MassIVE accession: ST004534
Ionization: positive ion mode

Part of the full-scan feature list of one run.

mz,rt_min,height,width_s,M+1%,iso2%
1083.743,2.55,1.9e4,9,-,-
1067.430,2.55,1.1e4,9,-,-
1076.822,2.55,1.1e4,6,-,-
1085.441,2.55,1.1e4,9,-,-
1095.724,2.55,1.0e4,6,-,-
1077.462,2.55,1.0e4,9,-,-
1084.736,2.56,6.9e4,9,-,-
1078.975,2.56,4.0e4,9,81,-
1087.750,2.56,3.5e4,9,40,-
1075.286,2.56,3.4e4,9,-,-
1088.536,2.56,3.0e4,9,-,-
1076.036,2.56,2.7e4,9,130,-
1096.580,2.56,2.0e4,9,-,-
1093.349,2.56,1.9e4,9,-,-
1089.689,2.56,1.9e4,9,100,-
1063.471,2.56,1.9e4,9,-,-
1055.977,2.56,1.8e4,9,-,-
1080.373,2.56,1.7e4,9,-,-
1087.029,2.56,1.3e4,9,-,-
1050.527,2.56,1.3e4,6,-,-
1096.156,2.56,1.3e4,9,-,-
1080.065,2.56,1.2e4,9,-,-
1075.777,2.56,1.1e4,9,-,-
1094.865,2.56,7.6e3,8,-,-
1063.627,2.56,6.6e3,4,-,-
1073.589,2.57,5.1e4,9,-,-
1096.718,2.57,4.6e4,9,-,-
1074.357,2.57,4.1e4,9,-,-
1081.936,2.57,2.3e4,9,66,-
1082.753,2.57,1.9e4,9,119,-
1087.961,2.57,1.7e4,9,-,-
1054.909,2.57,1.7e4,9,-,-
1062.304,2.57,1.4e4,9,-,-
1067.573,2.57,1.4e4,9,-,-
1091.069,2.57,1.2e4,4,-,-
1078.831,2.57,1.1e4,9,-,-
1065.472,2.57,1.0e4,9,90,-
1056.057,2.57,8.8e3,9,-,-
1071.274,2.57,8.5e3,5,-,-
1097.517,2.57,8.1e3,8,-,-
1071.131,2.57,5.8e3,9,-,-
1055.707,2.58,9.6e4,9,73,42
1083.543,2.58,4.6e4,9,-,-
1073.710,2.58,4.1e4,9,-,-
1093.936,2.58,2.8e4,9,-,-
1080.173,2.58,2.3e4,9,-,-
1064.313,2.58,2.1e4,9,-,-
1089.900,2.58,2.0e4,9,-,-
1076.232,2.58,2.0e4,9,-,-
1060.009,2.58,2.0e4,9,-,-
1077.828,2.58,1.9e4,9,110,-
1087.896,2.58,1.8e4,9,-,-
1099.737,2.58,1.7e4,9,-,-
1068.750,2.58,1.6e4,9,-,-
1051.714,2.58,1.5e4,9,-,-
1063.702,2.58,1.4e4,9,-,-
1086.962,2.58,1.4e4,6,-,-
1066.762,2.58,1.2e4,4,-,-
1084.005,2.58,1.2e4,9,-,-
1082.399,2.58,1.0e4,9,-,-
1070.872,2.58,9.8e3,9,-,-
1098.250,2.58,9.6e3,9,-,-
1091.686,2.58,9.5e3,6,138,-
1051.281,2.58,9.3e3,7,-,-
1073.874,2.58,8.8e3,9,-,-
1059.614,2.58,8.8e3,9,276,-
1065.201,2.58,8.7e3,9,-,-
1055.506,2.58,8.6e3,9,-,-
1077.749,2.60,7.7e4,9,-,-
1075.958,2.60,4.4e4,9,90,-
1061.017,2.60,3.9e4,9,-,-
1050.374,2.60,2.8e4,9,86,-
1069.502,2.60,2.8e4,9,44,-
1077.902,2.60,2.7e4,9,79,-
1064.892,2.60,2.0e4,9,-,-
1095.951,2.60,1.8e4,9,-,-
1092.849,2.60,1.7e4,9,96,-
1052.755,2.60,1.5e4,6,-,-
1091.557,2.60,1.5e4,9,-,-
1051.812,2.60,1.4e4,7,-,-
1071.704,2.60,1.4e4,9,-,-
1064.541,2.60,1.3e4,9,94,-
1050.794,2.60,1.1e4,8,-,-
1065.260,2.60,9.2e3,6,-,-
1060.860,2.60,9.1e3,9,-,-
1069.278,2.60,8.9e3,8,-,-
1082.387,2.60,8.6e3,6,-,-
1072.470,2.61,3.9e4,5,-,-
1096.354,2.61,3.7e4,9,-,-
1088.321,2.61,3.6e4,9,39,-
1074.021,2.61,3.1e4,9,-,-
1070.430,2.61,1.5e4,9,-,-
1079.799,2.61,1.3e4,6,-,-
1058.058,2.61,1.2e4,8,-,-
1095.511,2.61,9.1e3,9,99,-
1055.442,2.61,7.5e3,4,-,-
1098.796,2.61,7.4e3,8,-,-
1081.141,2.61,4.6e3,7,-,-
1084.621,2.62,1.2e5,9,-,-
1051.553,2.62,7.8e4,9,-,-
1060.504,2.62,6.9e4,9,59,-
1054.369,2.62,5.4e4,9,54,74
1063.963,2.62,4.7e4,9,73,-
1065.535,2.62,4.7e4,9,49,-
1059.762,2.62,3.3e4,9,-,-
1073.943,2.62,3.0e4,9,-,-
1057.988,2.62,2.6e4,9,-,-
1066.322,2.62,2.0e4,9,65,-
1067.485,2.62,1.5e4,9,205,-
1072.153,2.62,1.4e4,9,-,-
1074.152,2.62,1.3e4,9,-,-
1063.249,2.62,1.2e4,9,-,-
1098.965,2.62,1.2e4,9,70,-
1052.772,2.62,1.2e4,8,-,-
1069.865,2.62,1.0e4,7,-,-
1089.818,2.62,7.0e3,8,-,-
1080.798,2.63,7.3e4,9,-,-
1085.229,2.63,6.7e4,9,-,-
1057.740,2.63,5.1e4,9,-,-
1074.776,2.63,4.3e4,9,-,-
1054.974,2.63,3.9e4,9,-,-
1065.906,2.63,3.4e4,9,77,-
1079.917,2.63,3.2e4,9,68,-
1053.736,2.63,2.9e4,9,-,-
1074.708,2.63,2.8e4,9,-,-
1088.192,2.63,2.7e4,9,-,-
1077.366,2.63,2.7e4,9,-,-
1069.997,2.63,2.6e4,9,-,-
1059.279,2.63,2.4e4,9,-,-
1062.462,2.63,2.3e4,9,-,-
1099.378,2.63,2.3e4,9,-,-
1082.264,2.63,2.1e4,9,-,-
1051.616,2.63,1.7e4,9,83,-
1094.006,2.63,1.7e4,9,-,-
1064.703,2.63,1.5e4,9,-,-
1091.252,2.63,1.5e4,9,-,-
1063.307,2.63,1.2e4,7,-,-
1071.509,2.63,1.2e4,7,-,-
1086.522,2.63,1.1e4,9,-,-
1058.488,2.63,8.0e3,9,105,-
1065.803,2.63,6.9e3,4,-,-
1095.427,2.63,5.5e3,6,-,-
1092.346,2.64,3.9e4,9,-,-
1067.920,2.64,2.9e4,9,-,-
1069.590,2.64,2.5e4,9,81,-
1077.045,2.64,2.4e4,9,85,44
1072.939,2.64,2.3e4,9,-,-
1085.012,2.64,2.0e4,9,-,-
1060.184,2.64,1.9e4,8,-,-
1071.928,2.64,1.9e4,9,-,-
1061.867,2.64,1.8e4,9,54,-
1069.748,2.64,1.8e4,9,-,-
1050.520,2.64,1.5e4,6,-,-
1055.918,2.64,1.3e4,9,-,-
1064.475,2.64,1.1e4,9,215,-
1096.245,2.64,9.5e3,9,-,-
1089.479,2.64,8.0e3,9,-,-
1075.817,2.64,7.8e3,6,-,-
1080.492,2.64,6.0e3,4,-,-
1056.293,2.66,5.9e4,9,81,-
1050.945,2.66,5.1e4,9,-,-
1056.987,2.66,3.5e4,9,-,-
1066.203,2.66,3.1e4,9,-,-
1080.993,2.66,3.1e4,9,82,-
1074.951,2.66,3.0e4,9,-,-
1073.287,2.66,2.7e4,9,-,-
1097.026,2.66,2.5e4,9,67,-
1086.310,2.66,2.5e4,9,-,-
1072.715,2.66,2.1e4,9,-,-
1088.608,2.66,1.9e4,9,58,-
1086.622,2.66,1.8e4,9,-,-
1086.896,2.66,1.5e4,9,-,-
1089.256,2.66,1.4e4,9,-,-
1096.953,2.66,1.4e4,9,-,-
1091.336,2.66,1.4e4,6,-,-
1070.936,2.66,1.4e4,9,-,-
1083.949,2.66,1.3e4,8,191,-
1098.521,2.66,1.3e4,9,-,-
1068.851,2.66,1.2e4,9,-,-
1092.444,2.66,1.2e4,9,-,-
1055.200,2.66,8.7e3,9,-,-
1055.861,2.66,8.3e3,9,-,-
1068.586,2.66,7.0e3,9,-,-
1076.750,2.67,9.5e4,9,-,-
1070.345,2.67,6.9e4,9,-,-
1054.291,2.67,6.8e4,9,-,-
1051.955,2.67,5.8e4,9,-,-
1071.792,2.67,5.4e4,9,88,28
1072.503,2.67,5.1e4,9,84,-
1071.005,2.67,4.1e4,9,-,-
1074.266,2.67,3.8e4,9,-,-
1059.007,2.67,3.7e4,9,-,-
1065.973,2.67,3.6e4,9,-,-
1090.491,2.67,3.4e4,9,60,-
1061.945,2.67,3.1e4,9,-,-
1084.547,2.67,3.0e4,9,-,-
1083.005,2.67,2.8e4,9,-,-
1095.012,2.67,2.6e4,9,72,-
1061.302,2.67,2.3e4,9,-,-
1060.770,2.67,2.2e4,9,82,-
